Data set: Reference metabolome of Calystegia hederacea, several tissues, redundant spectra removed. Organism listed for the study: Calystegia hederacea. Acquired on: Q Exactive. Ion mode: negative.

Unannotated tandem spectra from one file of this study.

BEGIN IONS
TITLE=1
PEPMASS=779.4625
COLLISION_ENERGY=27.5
96.9600 69
265.1475 100
266.1509 7
END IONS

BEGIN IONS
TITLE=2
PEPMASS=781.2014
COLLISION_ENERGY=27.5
78.9590 46
96.9695 100
439.0854 26
END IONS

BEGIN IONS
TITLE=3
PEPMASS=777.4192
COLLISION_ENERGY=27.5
61.9882 22
96.9599 15
201.1132 44
209.1177 80
227.1289 14
230.0952 11
253.0920 13
277.2171 100
278.2196 10
293.2100 7
297.2160 7
339.9199 7
386.0451 7
401.4066 6
441.7262 7
445.2057 9
513.3087 11
777.4202 30
END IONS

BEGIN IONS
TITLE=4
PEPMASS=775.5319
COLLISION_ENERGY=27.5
61.9883 100
END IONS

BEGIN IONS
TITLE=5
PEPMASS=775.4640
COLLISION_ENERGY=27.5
96.9600 100
END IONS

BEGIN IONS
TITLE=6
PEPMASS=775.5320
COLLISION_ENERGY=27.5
61.9883 100
END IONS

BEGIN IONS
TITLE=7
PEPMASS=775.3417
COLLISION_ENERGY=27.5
96.9600 100
END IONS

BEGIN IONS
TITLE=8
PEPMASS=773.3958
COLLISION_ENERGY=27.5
96.9600 5
149.0608 5
150.0687 43
163.0766 11
164.0842 8
179.1077 20
345.2281 5
464.3137 5
479.3380 7
525.3424 21
729.4056 100
730.4091 24
END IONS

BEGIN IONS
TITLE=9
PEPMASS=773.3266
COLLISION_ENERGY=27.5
96.9600 100
END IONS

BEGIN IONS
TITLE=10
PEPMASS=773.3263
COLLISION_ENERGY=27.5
96.9600 100
END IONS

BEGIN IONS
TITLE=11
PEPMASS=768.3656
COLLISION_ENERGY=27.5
61.9883 100
END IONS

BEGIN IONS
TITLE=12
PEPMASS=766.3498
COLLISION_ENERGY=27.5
61.9882 100
END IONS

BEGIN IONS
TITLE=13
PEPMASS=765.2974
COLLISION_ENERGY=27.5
59.0137 8
61.9882 9
71.0137 4
96.9599 10
117.0344 5
134.0373 79
149.0607 9
160.0162 5
175.0399 8
191.0563 5
193.0504 100
194.0536 7
209.1177 11
721.3057 5
END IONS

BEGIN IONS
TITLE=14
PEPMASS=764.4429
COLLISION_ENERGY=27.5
61.9883 100
80.9651 4
END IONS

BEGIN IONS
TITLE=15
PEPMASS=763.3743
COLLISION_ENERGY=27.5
87.0087 100
88.0040 7
END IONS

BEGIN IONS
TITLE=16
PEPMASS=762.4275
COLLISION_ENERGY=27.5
61.9882 100
END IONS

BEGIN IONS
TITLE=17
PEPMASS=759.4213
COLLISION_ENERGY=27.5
59.0138 4
87.0086 4
133.0692 100
203.0746 10
221.0851 22
263.0956 47
END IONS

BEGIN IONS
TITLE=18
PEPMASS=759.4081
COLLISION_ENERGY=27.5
61.9884 7
78.9591 10
209.1181 69
210.1200 4
227.1294 16
235.0816 7
253.0922 11
277.2168 100
278.2209 9
759.4120 31
END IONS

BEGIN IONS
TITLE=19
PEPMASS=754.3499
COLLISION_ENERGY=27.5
61.9882 100
END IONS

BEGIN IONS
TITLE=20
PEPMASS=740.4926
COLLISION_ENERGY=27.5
61.9883 100
END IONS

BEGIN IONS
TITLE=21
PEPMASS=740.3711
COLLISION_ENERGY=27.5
61.9883 100
END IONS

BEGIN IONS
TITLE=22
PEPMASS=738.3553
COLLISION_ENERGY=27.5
61.9883 100
209.1181 7
END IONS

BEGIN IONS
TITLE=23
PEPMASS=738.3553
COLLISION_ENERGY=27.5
61.9882 100
END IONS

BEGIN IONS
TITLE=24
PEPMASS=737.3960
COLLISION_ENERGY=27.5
59.0137 5
61.9883 6
209.1181 100
210.1215 7
227.1286 15
253.0927 5
END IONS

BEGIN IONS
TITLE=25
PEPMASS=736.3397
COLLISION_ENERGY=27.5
61.9883 100
END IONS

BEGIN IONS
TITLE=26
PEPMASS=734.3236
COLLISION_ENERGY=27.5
61.9882 100
END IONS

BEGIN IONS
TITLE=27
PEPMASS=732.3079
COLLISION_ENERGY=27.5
61.9882 100
END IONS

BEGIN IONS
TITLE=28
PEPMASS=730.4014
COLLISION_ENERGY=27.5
61.9882 100
END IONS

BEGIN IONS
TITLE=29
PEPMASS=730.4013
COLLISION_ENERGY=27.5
61.9883 100
END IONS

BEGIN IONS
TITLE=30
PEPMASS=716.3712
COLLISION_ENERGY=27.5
61.9883 100
END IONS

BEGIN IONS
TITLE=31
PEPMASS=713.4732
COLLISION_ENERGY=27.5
61.9880 1
677.4974 3
678.5029 1
713.4728 100
END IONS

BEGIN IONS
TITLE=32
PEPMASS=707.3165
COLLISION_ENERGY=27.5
96.9600 100
END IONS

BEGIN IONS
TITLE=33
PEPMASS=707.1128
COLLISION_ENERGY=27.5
96.9600 100
END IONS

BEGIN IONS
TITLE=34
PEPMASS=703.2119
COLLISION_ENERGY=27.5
96.9600 100
END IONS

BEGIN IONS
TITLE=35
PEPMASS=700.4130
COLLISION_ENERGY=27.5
61.9883 100
END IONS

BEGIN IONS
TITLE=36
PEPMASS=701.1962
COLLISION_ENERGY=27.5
96.9600 100
END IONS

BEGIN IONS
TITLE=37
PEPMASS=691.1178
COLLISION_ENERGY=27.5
96.9600 100
END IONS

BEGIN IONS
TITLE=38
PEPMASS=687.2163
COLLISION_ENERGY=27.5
96.9600 100
END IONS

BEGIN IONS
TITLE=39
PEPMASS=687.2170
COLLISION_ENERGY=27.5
96.9600 100
END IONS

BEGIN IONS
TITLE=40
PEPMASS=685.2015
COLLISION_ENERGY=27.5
96.9601 100
END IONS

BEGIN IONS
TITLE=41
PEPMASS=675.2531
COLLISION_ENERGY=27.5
96.9600 100
END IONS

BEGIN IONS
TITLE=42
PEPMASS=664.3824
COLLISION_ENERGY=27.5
59.0137 16
78.9590 10
279.1959 18
347.2580 4
365.2690 100
366.2725 11
590.3456 70
591.3480 10
END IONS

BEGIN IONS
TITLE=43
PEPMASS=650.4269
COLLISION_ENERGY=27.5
61.9883 100
78.9590 5
255.2324 5
END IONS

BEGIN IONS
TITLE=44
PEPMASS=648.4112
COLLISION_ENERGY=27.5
61.9882 100
END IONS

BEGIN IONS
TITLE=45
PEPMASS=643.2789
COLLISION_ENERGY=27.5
79.9573 4
96.9601 100
108.0819 6
124.0404 4
150.0923 11
279.1134 13
611.2506 19
643.2739 12
END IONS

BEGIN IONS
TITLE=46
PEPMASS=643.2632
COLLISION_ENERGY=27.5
79.9573 5
80.9651 5
96.9600 100
150.0923 5
279.1133 5
611.2496 6
643.2693 10
END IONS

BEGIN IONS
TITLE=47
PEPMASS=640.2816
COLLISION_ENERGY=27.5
61.9882 100
END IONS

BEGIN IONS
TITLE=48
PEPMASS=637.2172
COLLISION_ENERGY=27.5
96.9601 100
END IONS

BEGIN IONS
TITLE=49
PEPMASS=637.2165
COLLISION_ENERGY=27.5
96.9600 100
END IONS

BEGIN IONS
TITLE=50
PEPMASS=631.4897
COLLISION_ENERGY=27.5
61.9882 100
END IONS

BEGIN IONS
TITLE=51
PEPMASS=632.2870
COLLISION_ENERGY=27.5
96.9600 100
END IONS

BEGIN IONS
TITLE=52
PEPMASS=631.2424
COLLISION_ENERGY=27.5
73.0294 12
99.0088 5
99.9257 11
116.9285 100
116.9724 11
117.0194 21
END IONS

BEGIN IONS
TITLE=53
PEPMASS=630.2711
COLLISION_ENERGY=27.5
96.9600 100
END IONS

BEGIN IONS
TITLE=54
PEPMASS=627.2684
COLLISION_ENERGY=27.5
78.9590 4
96.9600 100
END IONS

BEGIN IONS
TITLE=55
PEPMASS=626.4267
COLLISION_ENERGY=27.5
61.9883 100
70.1087 6
END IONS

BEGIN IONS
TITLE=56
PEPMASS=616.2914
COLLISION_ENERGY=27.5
96.9600 100
END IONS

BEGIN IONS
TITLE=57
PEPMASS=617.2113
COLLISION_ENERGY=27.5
96.9601 100
END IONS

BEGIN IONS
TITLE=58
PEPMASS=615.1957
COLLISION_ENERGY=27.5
96.9600 100
END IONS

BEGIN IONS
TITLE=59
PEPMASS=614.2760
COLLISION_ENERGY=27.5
96.9600 100
END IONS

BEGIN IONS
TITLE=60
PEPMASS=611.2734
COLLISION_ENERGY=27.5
78.9590 6
96.9601 100
END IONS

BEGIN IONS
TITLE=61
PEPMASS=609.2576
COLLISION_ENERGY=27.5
71.0137 6
78.9590 6
78.9859 7
79.9573 23
80.9651 62
94.9808 14
122.9757 5
134.9757 4
148.9913 7
152.9859 6
152.9958 5
164.9860 12
206.9965 4
225.0072 23
293.2116 4
299.0435 4
523.1849 32
609.2583 100
END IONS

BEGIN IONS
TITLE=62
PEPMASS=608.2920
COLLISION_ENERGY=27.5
61.9883 100
80.9651 4
END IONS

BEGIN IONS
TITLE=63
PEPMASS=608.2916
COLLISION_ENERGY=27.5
61.9883 100
END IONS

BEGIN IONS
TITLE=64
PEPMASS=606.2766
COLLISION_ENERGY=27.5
61.9882 100
END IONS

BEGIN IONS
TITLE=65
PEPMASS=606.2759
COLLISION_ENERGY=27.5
61.9883 100
END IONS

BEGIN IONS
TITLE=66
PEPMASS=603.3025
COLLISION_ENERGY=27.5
60.9930 6
87.0087 5
88.0039 6
88.9880 42
89.0243 100
END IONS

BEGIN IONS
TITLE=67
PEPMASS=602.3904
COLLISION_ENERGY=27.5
61.9883 100
END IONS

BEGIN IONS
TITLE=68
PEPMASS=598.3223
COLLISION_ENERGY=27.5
78.9591 5
82.9541 100
84.0090 80
84.9511 38
253.0927 6
277.2167 33
END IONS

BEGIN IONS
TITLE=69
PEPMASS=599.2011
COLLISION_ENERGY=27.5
96.9600 100
599.2009 52
END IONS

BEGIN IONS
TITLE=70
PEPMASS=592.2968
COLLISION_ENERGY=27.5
61.9882 100
80.9651 7
END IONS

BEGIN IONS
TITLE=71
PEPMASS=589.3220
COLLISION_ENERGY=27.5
75.0087 100
END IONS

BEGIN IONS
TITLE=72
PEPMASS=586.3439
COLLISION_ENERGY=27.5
61.9883 100
END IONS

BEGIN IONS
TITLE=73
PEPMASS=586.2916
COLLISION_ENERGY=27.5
59.0138 9
78.9590 9
171.1026 7
197.1180 6
211.1336 13
242.0796 5
293.2120 14
311.2225 52
536.2986 100
537.3023 9
END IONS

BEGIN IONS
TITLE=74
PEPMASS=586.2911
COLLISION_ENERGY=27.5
59.0137 9
78.9589 12
129.0923 5
173.0457 5
181.1223 5
191.0558 5
197.1181 13
199.1333 5
211.1335 18
242.0786 6
293.2122 11
311.2224 52
536.2986 100
537.3027 8
END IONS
